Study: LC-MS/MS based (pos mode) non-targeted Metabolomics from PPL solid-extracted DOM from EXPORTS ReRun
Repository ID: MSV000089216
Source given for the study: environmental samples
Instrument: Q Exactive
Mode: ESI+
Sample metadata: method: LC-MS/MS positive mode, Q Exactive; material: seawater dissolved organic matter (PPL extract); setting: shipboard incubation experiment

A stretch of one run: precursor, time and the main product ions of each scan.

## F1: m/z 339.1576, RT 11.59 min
- big peaks (above 50% of base peak): 339.157,142.939
- mid-size peaks (15-50%): 218.245
- small peaks (below 15%): 307.362,303.332,281.111,197.936,118.962

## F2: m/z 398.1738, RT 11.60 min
- big peaks (above 50% of base peak): 357.147
- small peaks (below 15%): 398.172,303.346,219.126,179.834,107.138,80.948,74.097

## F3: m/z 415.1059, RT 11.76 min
- big peaks (above 50% of base peak): 357.147
- mid-size peaks (15-50%): 80.949

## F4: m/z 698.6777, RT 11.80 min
- big peaks (above 50% of base peak): 308.295
- mid-size peaks (15-50%): 589.568,325.321,307.311
- small peaks (below 15%): 357.146,303.333,219.067,74.097

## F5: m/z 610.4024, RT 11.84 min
- big peaks (above 50% of base peak): 74.097
- mid-size peaks (15-50%): 91.058
- small peaks (below 15%): 355.068,299.062,285.010,282.279,239.095,167.055,73.047,57.071

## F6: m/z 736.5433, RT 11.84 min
- big peaks (above 50% of base peak): 74.097
- small peaks (below 15%): 551.329,495.266,439.204,383.140,57.071

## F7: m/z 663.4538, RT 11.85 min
- big peaks (above 50% of base peak): 495.267,439.204,383.141
- mid-size peaks (15-50%): 551.329,327.078,57.071
- small peaks (below 15%): 663.463,607.394,218.058,74.097

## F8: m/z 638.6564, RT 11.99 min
- big peaks (above 50% of base peak): 310.311,282.279
- mid-size peaks (15-50%): 327.339,309.326,299.306,281.296,74.097
- small peaks (below 15%): 620.938,565.565,472.069,431.783,420.322,404.165,60.894,59.074,57.071

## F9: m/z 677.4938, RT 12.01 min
- big peaks (above 50% of base peak): 74.097
- mid-size peaks (15-50%): 357.146
- small peaks (below 15%): 222.159,80.948,56.018

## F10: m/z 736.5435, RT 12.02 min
- big peaks (above 50% of base peak): 74.097
- mid-size peaks (15-50%): 217.884
- small peaks (below 15%): 495.263,439.198,357.147,303.324,57.071

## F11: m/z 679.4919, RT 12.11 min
- big peaks (above 50% of base peak): 74.097
- mid-size peaks (15-50%): 357.145,218.838
- small peaks (below 15%): 435.123,303.339

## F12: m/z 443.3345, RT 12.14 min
- big peaks (above 50% of base peak): 443.335
- small peaks (below 15%): 321.772,303.328,244.134,218.070,218.042,80.948,74.097

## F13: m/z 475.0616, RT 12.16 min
- big peaks (above 50% of base peak): 357.147
- mid-size peaks (15-50%): 82.945,80.948
- small peaks (below 15%): 359.147,357.102,282.245,177.826,74.097,74.052

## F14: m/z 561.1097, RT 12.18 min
- big peaks (above 50% of base peak): 357.147
- small peaks (below 15%): 425.134,398.171,357.097,74.097

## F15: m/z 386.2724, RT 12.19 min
- big peaks (above 50% of base peak): 74.097
- small peaks (below 15%): 347.906,153.035,57.071

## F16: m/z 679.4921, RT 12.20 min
- big peaks (above 50% of base peak): 74.097
- mid-size peaks (15-50%): 357.148,218.832
- small peaks (below 15%): 628.144,620.710,180.212,180.195,171.201,71.064

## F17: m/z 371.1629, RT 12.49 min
- big peaks (above 50% of base peak): 371.163
- mid-size peaks (15-50%): 217.095,217.068
- small peaks (below 15%): 329.208,303.340,293.810,216.142,80.949,78.926,74.097,69.089

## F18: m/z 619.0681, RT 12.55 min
- big peaks (above 50% of base peak): 357.147
- mid-size peaks (15-50%): 217.263,217.237,80.949,74.097
- small peaks (below 15%): 425.132,352.988,303.337,200.995,90.977,59.891

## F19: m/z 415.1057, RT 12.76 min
- big peaks (above 50% of base peak): 357.147
- mid-size peaks (15-50%): 80.948
- small peaks (below 15%): 398.174,216.988

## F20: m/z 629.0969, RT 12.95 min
- big peaks (above 50% of base peak): 357.147
- small peaks (below 15%): 425.134,224.028,90.977,89.060

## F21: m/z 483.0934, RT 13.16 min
- big peaks (above 50% of base peak): 357.147
- mid-size peaks (15-50%): 80.948
- small peaks (below 15%): 303.316,219.974,133.087,90.977,89.060,82.945

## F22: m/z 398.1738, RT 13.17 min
- big peaks (above 50% of base peak): 357.147
- mid-size peaks (15-50%): 217.039
- small peaks (below 15%): 217.012

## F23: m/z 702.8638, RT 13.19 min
- big peaks (above 50% of base peak): 226.952,90.977
- mid-size peaks (15-50%): 371.163,158.964
- small peaks (below 15%): 646.282,645.163,224.024,89.060,70.041

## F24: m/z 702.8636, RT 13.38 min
- big peaks (above 50% of base peak): 226.951,158.964,90.977
- mid-size peaks (15-50%): 371.162
- small peaks (below 15%): 595.907,362.927,226.927,213.997,191.103,80.948,71.960

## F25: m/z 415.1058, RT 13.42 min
- big peaks (above 50% of base peak): 357.147
- mid-size peaks (15-50%): 80.948
- small peaks (below 15%): 398.173,303.325,90.977,82.945

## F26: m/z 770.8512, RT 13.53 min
- big peaks (above 50% of base peak): 226.952,158.964,90.977
- mid-size peaks (15-50%): 371.165
- small peaks (below 15%): 362.925,360.265,303.332,182.095,136.055,80.019,75.006

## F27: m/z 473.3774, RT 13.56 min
- big peaks (above 50% of base peak): 74.097
- mid-size peaks (15-50%): 357.148,80.948
- small peaks (below 15%): 303.332,82.945,58.062,57.071

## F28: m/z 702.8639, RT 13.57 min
- big peaks (above 50% of base peak): 226.952,158.964,90.977
- mid-size peaks (15-50%): 371.163
- small peaks (below 15%): 376.067,373.161,357.145,355.333,74.097

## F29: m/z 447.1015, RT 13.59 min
- big peaks (above 50% of base peak): 311.126
- mid-size peaks (15-50%): 142.939
- small peaks (below 15%): 303.315,102.947,90.977,83.085,50.978

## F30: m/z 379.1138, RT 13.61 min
- big peaks (above 50% of base peak): 311.126,142.939
- mid-size peaks (15-50%): 218.072
- small peaks (below 15%): 359.313,352.150,303.329,226.077,99.912,90.977

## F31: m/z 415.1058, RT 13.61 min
- big peaks (above 50% of base peak): 357.147
- mid-size peaks (15-50%): 217.099,80.948
- small peaks (below 15%): 303.320,82.945,74.097

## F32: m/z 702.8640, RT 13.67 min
- big peaks (above 50% of base peak): 226.952,158.964,90.977
- mid-size peaks (15-50%): 371.163
- small peaks (below 15%): 693.629,357.147,303.336,129.988,69.901

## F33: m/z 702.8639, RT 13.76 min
- big peaks (above 50% of base peak): 226.951,158.964,90.977
- mid-size peaks (15-50%): 371.162
- small peaks (below 15%): 551.777,362.928,303.322,156.176

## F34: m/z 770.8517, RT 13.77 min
- big peaks (above 50% of base peak): 226.952,158.964,90.977
- mid-size peaks (15-50%): 371.162
- small peaks (below 15%): 680.618,362.927,309.110,294.939,124.104,96.864,62.032

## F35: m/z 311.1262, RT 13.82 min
- big peaks (above 50% of base peak): 142.939
- mid-size peaks (15-50%): 311.127,218.074
- small peaks (below 15%): 303.337

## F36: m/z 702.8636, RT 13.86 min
- big peaks (above 50% of base peak): 226.951,158.964,90.977
- mid-size peaks (15-50%): 371.163
- small peaks (below 15%): 362.926,222.140,156.175,80.949

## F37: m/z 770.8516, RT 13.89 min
- big peaks (above 50% of base peak): 226.952,158.964,90.977
- mid-size peaks (15-50%): 371.164
- small peaks (below 15%): 647.384,590.314,449.943,362.927,272.021,264.207,226.927,223.136,129.988

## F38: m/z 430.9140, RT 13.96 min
- big peaks (above 50% of base peak): 403.200
- mid-size peaks (15-50%): 426.216,158.964,90.977
- small peaks (below 15%): 385.190,383.175,371.163,226.952,80.948

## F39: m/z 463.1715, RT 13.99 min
- big peaks (above 50% of base peak): 435.150,417.139,397.113
- mid-size peaks (15-50%): 440.154,399.129,395.098
- small peaks (below 15%): 458.166,422.146,381.121,379.099,377.087,375.079,369.082,355.065,177.000,105.070,91.055

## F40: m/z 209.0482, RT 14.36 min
- big peaks (above 50% of base peak): 209.047
- mid-size peaks (15-50%): 207.032,203.938,203.883,125.082
- small peaks (below 15%): 193.017,192.982,155.975,117.959,94.891,91.058,82.054,73.047

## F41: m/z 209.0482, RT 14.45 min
- big peaks (above 50% of base peak): 209.047
- mid-size peaks (15-50%): 207.033,203.938,193.017,155.974,125.082
- small peaks (below 15%): 203.881,185.997,167.055,117.960,73.048,72.938,67.935,55.935

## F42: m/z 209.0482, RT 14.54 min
- big peaks (above 50% of base peak): 209.047
- mid-size peaks (15-50%): 207.032,203.938,203.881,155.975,117.960
- small peaks (below 15%): 192.981,167.055,149.046,125.083,91.058,68.050,67.030,66.896

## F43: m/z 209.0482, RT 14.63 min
- big peaks (above 50% of base peak): 209.048
- mid-size peaks (15-50%): 207.032,203.939,185.928,155.975,117.960
- small peaks (below 15%): 203.881,193.017,167.055,135.970,125.083,116.889,91.058,67.935,57.070

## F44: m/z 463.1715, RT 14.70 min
- big peaks (above 50% of base peak): 435.151,417.140
- mid-size peaks (15-50%): 440.154,399.128,397.114,395.095
- small peaks (below 15%): 458.166,393.104,381.122,379.100,377.086,355.067,303.311,293.095,254.976,175.184,133.837,114.058,67.024

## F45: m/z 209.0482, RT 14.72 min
- big peaks (above 50% of base peak): 209.047,117.960
- mid-size peaks (15-50%): 207.033,203.938,203.880,194.997,192.981,155.975,135.970
- small peaks (below 15%): 193.018,67.935

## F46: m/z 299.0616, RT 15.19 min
- big peaks (above 50% of base peak): 299.061,285.028
- mid-size peaks (15-50%): 268.997,225.057,73.047
- small peaks (below 15%): 101.916

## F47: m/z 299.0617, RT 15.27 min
- big peaks (above 50% of base peak): 299.062,285.028
- mid-size peaks (15-50%): 283.028,268.999,73.047
- small peaks (below 15%): 225.051,183.792,55.917

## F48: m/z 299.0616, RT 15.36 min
- big peaks (above 50% of base peak): 299.061,285.029,219.899
- mid-size peaks (15-50%): 283.029,268.998,166.899,99.884,91.058,73.047,54.922

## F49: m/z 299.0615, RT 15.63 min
- big peaks (above 50% of base peak): 299.061,285.028
- mid-size peaks (15-50%): 268.996,91.058
- small peaks (below 15%): 170.828,132.094,118.853,73.048,55.009

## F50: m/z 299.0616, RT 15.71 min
- big peaks (above 50% of base peak): 299.062,285.027
- mid-size peaks (15-50%): 268.998,91.058,73.047
- small peaks (below 15%): 283.028,239.078,211.205,160.958,136.118,116.112,112.059,108.920,76.002

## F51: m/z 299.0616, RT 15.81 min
- big peaks (above 50% of base peak): 299.061,285.029
- mid-size peaks (15-50%): 268.996,197.799,114.025,91.058
- small peaks (below 15%): 72.017

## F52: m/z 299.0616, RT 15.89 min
- big peaks (above 50% of base peak): 299.062,285.027,219.892
- mid-size peaks (15-50%): 268.996,165.097,91.058
- small peaks (below 15%): 240.177,59.987

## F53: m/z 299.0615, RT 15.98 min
- big peaks (above 50% of base peak): 299.061,285.029,221.035
- mid-size peaks (15-50%): 268.998,266.210,91.058,73.047
- small peaks (below 15%): 133.953
